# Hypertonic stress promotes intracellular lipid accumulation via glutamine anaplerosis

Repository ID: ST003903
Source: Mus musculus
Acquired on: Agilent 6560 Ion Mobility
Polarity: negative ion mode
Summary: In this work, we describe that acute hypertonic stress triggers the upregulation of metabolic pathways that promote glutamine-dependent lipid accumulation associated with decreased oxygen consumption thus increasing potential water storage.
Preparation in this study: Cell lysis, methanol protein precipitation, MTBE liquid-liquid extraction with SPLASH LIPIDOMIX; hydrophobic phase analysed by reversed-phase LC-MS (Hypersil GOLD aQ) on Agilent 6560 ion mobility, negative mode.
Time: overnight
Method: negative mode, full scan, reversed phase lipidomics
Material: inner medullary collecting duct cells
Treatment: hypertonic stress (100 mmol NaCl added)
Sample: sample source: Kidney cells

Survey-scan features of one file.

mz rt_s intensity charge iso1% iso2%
633.0327 1154 1.5e4 - - -
535.0225 1155 1.5e4 - - -
745.0406 1155 1.3e4 - - -
251.0019 1155 1.2e4 - - -
1039.0674 1155 9.8e3 - - -
273.0085 1156 1.4e4 - - -
238.9949 1156 8.9e3 - - -
239.0113 1156 8.0e3 - - -
363.0082 1157 1.9e4 - - -
299.0002 1157 1.6e4 - - -
949.0598 1157 1.2e4 - - -
1153.0776 1157 7.9e3 - - -
265.0087 1158 9.6e3 - - -
369.0027 1159 1.9e4 - - -
250.9943 1159 1.3e4 - - -
251.0094 1159 1.0e4 - - -
336.9995 1160 1.6e4 - - -
543.0263 1160 1.5e4 - - -
337.0275 1160 1.3e4 - - -
255.0037 1160 1.2e4 - - -
599.0280 1161 1.4e4 - - -
847.0515 1162 1.3e4 - - -
873.0525 1162 1.2e4 - - -
1085.0716 1162 1.0e4 - - -
271.0036 1163 1.0e4 - - -
461.0184 1164 1.5e4 - - -
178.9944 1164 8.3e3 - - -
611.0311 1165 1.6e4 - - -
224.9981 1165 1.5e4 - - -
299.1495 1165 8.5e3 - - -
1177.0777 1165 8.3e3 - - -
805.0473 1166 1.4e4 - - -
266.9879 1166 1.2e4 - - -
311.0040 1166 1.1e4 - - -
219.0033 1166 1.0e4 - - -
1053.0684 1166 9.9e3 - - -
1027.0657 1167 1.0e4 - - -
243.1233 1167 8.1e3 - - -
298.9977 1168 1.6e4 - - -
220.9848 1169 1.1e4 - - -
244.9958 1170 1.4e4 - - -
571.0280 1170 1.4e4 - - -
127.0399 1170 8.2e3 - - -
483.0182 1171 1.8e4 - - -
337.0273 1171 1.3e4 - - -
292.9996 1171 1.2e4 - - -
267.0053 1171 1.1e4 - - -
304.9967 1172 1.5e4 - - -
327.0024 1172 1.4e4 - - -
651.0338 1172 1.4e4 - - -
663.0339 1172 1.4e4 - - -
305.0205 1172 1.2e4 - - -
409.0098 1173 1.4e4 - - -
238.9947 1173 8.1e3 - - -
985.0618 1174 1.1e4 - - -
329.1603 1174 9.8e3 - - -
379.0091 1175 1.6e4 - - -
305.0052 1175 1.4e4 - - -
252.9906 1175 1.3e4 - - -
581.0240 1176 1.6e4 - - -
723.0403 1176 1.4e4 - - -
797.0473 1176 1.4e4 - - -
260.9987 1176 1.1e4 - - -
257.1383 1176 8.2e3 - - -
297.0016 1177 1.4e4 - - -
349.0028 1177 1.3e4 - - -
218.9957 1177 1.1e4 - - -
205.0063 1177 8.8e3 - - -
615.0313 1178 1.5e4 - - -
271.0041 1178 1.2e4 - - -
1007.0646 1179 1.0e4 - - -
127.0398 1179 8.4e3 - - -
994.9364 1180 1.5e4 - - -
257.0026 1180 1.5e4 - - -
230.9876 1180 1.4e4 - - -
264.9949 1180 1.4e4 - - -
207.0040 1180 8.5e3 - - -
204.9908 1181 2.0e4 - - -
274.9986 1181 1.6e4 - - -
303.0035 1181 1.4e4 - - -
885.0548 1181 1.3e4 - - -
305.0202 1182 1.2e4 - - -
233.0037 1182 1.1e4 - - -
336.9997 1183 1.7e4 - - -
255.0034 1183 1.1e4 - - -
529.0246 1184 1.8e4 - - -
577.0274 1184 1.6e4 - - -
351.0070 1185 2.2e4 - - -
244.9855 1185 1.2e4 - - -
755.0433 1186 1.4e4 - - -
433.0141 1187 2.0e4 - - -
369.0048 1187 1.8e4 - - -
254.9878 1187 1.6e4 - - -
299.0005 1187 1.6e4 - - -
649.0341 1188 1.4e4 - - -
296.9983 1188 1.3e4 - - -
877.0576 1188 1.2e4 - - -
1458.0453 1188 8.2e3 - - -
250.9942 1189 1.1e4 - - -
207.0051 1189 9.3e3 - - -
